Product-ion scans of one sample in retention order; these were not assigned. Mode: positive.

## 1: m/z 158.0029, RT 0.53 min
- 125.003 : 100
- 106.992 : 92
- 97.008 : 51
- 78.997 : 20
- 158.003 : 3
- 98.097 : 2

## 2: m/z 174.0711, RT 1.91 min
- 146.047 : 100
- 145.043 : 41
- 117.012 : 23
- 118.016 : 15

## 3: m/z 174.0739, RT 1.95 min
- 174.077 : 100
- 146.047 : 38
- 145.043 : 16
- 117.012 : 9
- 118.016 : 6

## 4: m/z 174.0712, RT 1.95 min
- 146.047 : 100
- 145.043 : 42
- 117.012 : 24
- 118.016 : 15

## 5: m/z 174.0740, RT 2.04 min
- 174.077 : 100
- 146.047 : 39
- 145.043 : 16
- 117.012 : 9
- 118.016 : 6

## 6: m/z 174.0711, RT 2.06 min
- 146.047 : 100
- 145.043 : 43
- 117.012 : 24
- 118.016 : 15

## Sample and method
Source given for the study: environmental samples
MS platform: Q Exactive
Preparation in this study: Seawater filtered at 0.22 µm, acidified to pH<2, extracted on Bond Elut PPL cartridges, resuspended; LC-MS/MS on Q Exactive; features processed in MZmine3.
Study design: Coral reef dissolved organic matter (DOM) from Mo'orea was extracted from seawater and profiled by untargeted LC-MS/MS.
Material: seawater DOM (PPL extract)
Setting: coral reef, Mo'orea
Method: Q Exactive LC-MS/MS, PPL extract
Title: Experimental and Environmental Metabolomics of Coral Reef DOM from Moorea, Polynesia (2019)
